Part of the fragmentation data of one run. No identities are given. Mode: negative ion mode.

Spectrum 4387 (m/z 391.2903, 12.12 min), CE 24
strong (>30%): 59.0125
weak (<5%): 60.0158

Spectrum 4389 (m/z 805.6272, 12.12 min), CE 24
strong (>30%): 627.5283 628.5231 759.6192
medium (5-30%): 92.0748 113.1414 680.8262

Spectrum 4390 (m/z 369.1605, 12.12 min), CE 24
strong (>30%): 61.9870 92.0742 311.1696 312.1733
medium (5-30%): 76.1002 98.0235 152.0095

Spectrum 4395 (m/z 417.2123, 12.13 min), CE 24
strong (>30%): 59.0125 61.9870 98.9339 146.9652 297.1539 417.2114

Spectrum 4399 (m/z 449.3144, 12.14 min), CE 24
strong (>30%): 51.8242 61.9868 73.4731 99.5264 187.8276 302.9276

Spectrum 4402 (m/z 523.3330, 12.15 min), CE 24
strong (>30%): 61.9870 92.0772 391.2336 392.2376
medium (5-30%): 53.0020 70.0740 108.1460 139.0243 217.7672 227.8371 264.2725 480.9672 481.0451

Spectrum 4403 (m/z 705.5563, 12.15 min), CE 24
strong (>30%): 61.9870 92.0741 317.2207 645.5303
medium (5-30%): 196.9583 377.0565 461.0583

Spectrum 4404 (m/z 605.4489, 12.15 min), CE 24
strong (>30%): 51.0554 61.9869 92.0740 99.9273 108.1038 225.7710 288.3293 313.2308 346.8078 384.0205

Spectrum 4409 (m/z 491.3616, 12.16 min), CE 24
strong (>30%): 59.5882 92.0754 106.6670 171.7585 239.7369 254.6301 276.1992

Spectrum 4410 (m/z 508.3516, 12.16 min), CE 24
strong (>30%): 59.0126 61.9871
medium (5-30%): 60.0159 92.0725 92.0776 146.9649 442.7264 460.3285
weak (<5%): 63.9655 157.9040

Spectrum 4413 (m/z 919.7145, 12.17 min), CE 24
strong (>30%): 741.6119 742.6046
medium (5-30%): 75.8868 103.0517 112.9847 528.1592 569.6091 636.1442 860.6155

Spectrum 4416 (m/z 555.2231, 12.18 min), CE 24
strong (>30%): 61.9869 92.0719 92.0768 119.9448 425.0021 497.1687

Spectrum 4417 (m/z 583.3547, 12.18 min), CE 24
strong (>30%): 61.9870 391.2357 523.3360
medium (5-30%): 54.0643 233.8486 334.1543 410.3735 544.7408

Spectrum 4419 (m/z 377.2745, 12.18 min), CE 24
strong (>30%): 89.1884 89.1940 92.0748 95.7745 114.9236
medium (5-30%): 51.0509 73.3192

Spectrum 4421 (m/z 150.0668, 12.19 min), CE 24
strong (>30%): 63.9912 65.0133 65.9973 80.0490 83.0237 92.0241 150.0667
medium (5-30%): 61.9871 91.9300 105.0445 106.0400 130.0486 134.8380

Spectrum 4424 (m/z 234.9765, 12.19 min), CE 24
strong (>30%): 59.0125
medium (5-30%): 92.0757 191.9831 207.9522
weak (<5%): 60.0155 68.0941 83.0242 101.8700 116.0894 151.8121 201.9404 202.9389 233.1551

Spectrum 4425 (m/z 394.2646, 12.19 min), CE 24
strong (>30%): 59.0125 61.9870 311.1699 325.1844
medium (5-30%): 60.0159 68.0777 85.9236 92.0775 129.1388 166.0849 312.1726 326.1881

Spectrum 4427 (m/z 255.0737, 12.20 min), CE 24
strong (>30%): 61.9868 253.2177

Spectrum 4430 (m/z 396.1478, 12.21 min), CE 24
strong (>30%): 311.1694
medium (5-30%): 61.9870 92.0750 146.9650 312.1709 316.7703 339.2002 396.1464
weak (<5%): 83.0494

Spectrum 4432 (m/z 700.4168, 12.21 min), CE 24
strong (>30%): 61.9871
medium (5-30%): 92.0744 255.2355 464.2601 544.9702
weak (<5%): 86.8841 442.1497 528.8356

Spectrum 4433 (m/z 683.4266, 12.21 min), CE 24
strong (>30%): 505.3226 506.3248
medium (5-30%): 85.0690 146.9654 211.9376

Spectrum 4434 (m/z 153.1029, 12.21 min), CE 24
strong (>30%): 59.0123 65.9971 81.0445 83.0237 83.0487 95.0602 153.1026
medium (5-30%): 109.0290 136.0145

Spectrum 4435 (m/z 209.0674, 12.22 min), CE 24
strong (>30%): 61.9870 76.9686 119.9617 207.0116 209.0664
medium (5-30%): 53.9579 90.9703 91.9302 92.0741 107.9245 117.9462 123.9644 137.0555 163.9517 177.8603 191.0559

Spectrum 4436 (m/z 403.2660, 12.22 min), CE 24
strong (>30%): 61.9870 403.2654
medium (5-30%): 52.0275 80.8723 92.0727 92.0776 150.8866 158.1134 269.0342 270.0350 303.9589

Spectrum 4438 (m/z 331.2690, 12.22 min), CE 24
strong (>30%): 331.2696
medium (5-30%): 54.9662 61.9870 92.0753 111.9686 112.9846 122.9328

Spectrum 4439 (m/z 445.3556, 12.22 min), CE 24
strong (>30%): 325.1852 445.3551
medium (5-30%): 61.9868 146.9653 254.9046 317.3732 418.8463

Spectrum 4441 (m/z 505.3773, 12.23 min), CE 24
strong (>30%): 59.0125
medium (5-30%): 445.3562 459.3274
weak (<5%): 460.3322

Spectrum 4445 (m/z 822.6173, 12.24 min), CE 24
strong (>30%): 61.9871
medium (5-30%): 628.5222 629.5199
weak (<5%): 63.0132 92.0738 94.8902 146.9656 202.1115 232.1378 264.1328 274.0876 556.6568 715.1268

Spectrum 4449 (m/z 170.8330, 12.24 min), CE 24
strong (>30%): 125.8914 168.8356 170.8328
medium (5-30%): 59.0125 61.9870 89.0231 125.0962 127.1118 168.9884
weak (<5%): 51.0436 83.0491 134.8642

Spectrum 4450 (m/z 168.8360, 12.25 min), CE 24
strong (>30%): 61.9871 83.0239 168.8357
medium (5-30%): 59.0124 73.9524 109.0395 125.0966 132.8670 134.8654 157.9959
weak (<5%): 54.9811 73.9262 124.0470 127.9898 160.0870

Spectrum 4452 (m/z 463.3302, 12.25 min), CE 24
strong (>30%): 59.0125 61.9871
medium (5-30%): 50.9080 68.9984 76.9185 92.0756 102.0967 311.1716 444.8802 461.3373

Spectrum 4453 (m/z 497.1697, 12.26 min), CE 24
strong (>30%): 497.1697
medium (5-30%): 61.9870 66.9942 92.0733 171.9828 181.9702 204.1046

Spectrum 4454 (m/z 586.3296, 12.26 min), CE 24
strong (>30%): 61.9870
medium (5-30%): 92.0721 146.9651 255.2344 327.6860 455.2567 503.2096 559.3725

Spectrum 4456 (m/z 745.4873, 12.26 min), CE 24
strong (>30%): 92.0748 699.4847 700.4813
medium (5-30%): 128.8291 146.9648 376.8474 398.0011 605.1237 621.3693 682.5759

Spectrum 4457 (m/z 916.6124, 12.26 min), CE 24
strong (>30%): 83.0236 92.0736 303.2336 331.2655
medium (5-30%): 144.9319 228.1575 304.2377 383.4487 518.2611

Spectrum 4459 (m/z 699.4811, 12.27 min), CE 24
strong (>30%): 61.9870 699.4810
medium (5-30%): 123.0289 209.1159 287.0172 505.3220 506.3253
weak (<5%): 71.9409 73.9636

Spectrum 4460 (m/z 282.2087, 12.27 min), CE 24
strong (>30%): 61.9869 239.2025 282.2087
medium (5-30%): 81.8776 97.0156 163.0617 264.1989

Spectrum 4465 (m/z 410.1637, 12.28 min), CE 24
strong (>30%): 325.1856 326.1877
medium (5-30%): 61.9869 82.9004 83.0484 92.0755 97.9852 119.9665 410.1609

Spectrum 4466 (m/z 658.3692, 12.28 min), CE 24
strong (>30%): 61.9871
medium (5-30%): 77.9944 238.8834 460.8475 602.1570

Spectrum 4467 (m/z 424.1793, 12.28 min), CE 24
strong (>30%): 61.9871 339.2008
medium (5-30%): 83.0490 92.0732 98.8574 149.1135 166.8779 200.2008 340.2046

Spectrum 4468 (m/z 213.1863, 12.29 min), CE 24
strong (>30%): 61.9870 213.1859
medium (5-30%): 50.0720 59.0125 70.9160 83.0236 123.0962 124.9580 167.8728 168.9885 180.0330 180.8595 197.9917

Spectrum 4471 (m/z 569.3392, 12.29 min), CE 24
strong (>30%): 391.2345
medium (5-30%): 61.9869 92.0757 121.0284 141.8187 150.9061 418.3206 523.3353

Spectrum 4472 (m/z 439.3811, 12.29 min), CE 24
strong (>30%): 61.9871 83.0488 106.0165 339.1989 439.3774
medium (5-30%): 56.0023

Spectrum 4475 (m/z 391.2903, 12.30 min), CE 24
strong (>30%): 59.0125
weak (<5%): 60.0158

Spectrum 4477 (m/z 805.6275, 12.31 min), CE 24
strong (>30%): 627.5248 628.5273 759.6166
medium (5-30%): 63.0251 92.0745 255.2332 369.0940 760.6213 774.2567

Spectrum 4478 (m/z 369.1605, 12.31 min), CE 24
strong (>30%): 61.9869 92.0720 311.1712
medium (5-30%): 240.8540 248.2812 261.8310 367.3608

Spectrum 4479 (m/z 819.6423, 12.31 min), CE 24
strong (>30%): 61.9869 627.5249 628.5255 759.6115
medium (5-30%): 78.0976 81.0215 281.2491 309.9274 445.2162 760.6194

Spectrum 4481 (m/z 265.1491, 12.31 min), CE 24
strong (>30%): 61.9869 265.1483
medium (5-30%): 83.0237 96.9587 180.0325 246.9647

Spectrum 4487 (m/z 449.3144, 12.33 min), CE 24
strong (>30%): 61.9869 92.0753 228.1546 246.2681 297.1534

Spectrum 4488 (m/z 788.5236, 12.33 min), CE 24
strong (>30%): 66.0133 92.0745 118.8985 140.0110 253.2177 279.2337 281.2489 283.2440 327.2343 413.6686 723.9338 770.8759

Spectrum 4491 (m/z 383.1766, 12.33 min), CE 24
strong (>30%): 59.0125 61.9870 297.1522 323.1536 325.1854
medium (5-30%): 60.0792 143.0361 236.1307 324.1521

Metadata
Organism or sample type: Homo sapiens
Acquired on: Thermo Q Exactive Orbitrap
Preparation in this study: Cells extracted with cold methanol (2e6 cells/mL), 30 min at -20C, clarified by centrifugation. Reversed-phase UPLC HSS T3, Q Exactive Orbitrap, top10 DDA, positive and negative modes; LipidSearch.
Material: cultured cells
Strain: mobilized peripheral blood CD34+ cells
Run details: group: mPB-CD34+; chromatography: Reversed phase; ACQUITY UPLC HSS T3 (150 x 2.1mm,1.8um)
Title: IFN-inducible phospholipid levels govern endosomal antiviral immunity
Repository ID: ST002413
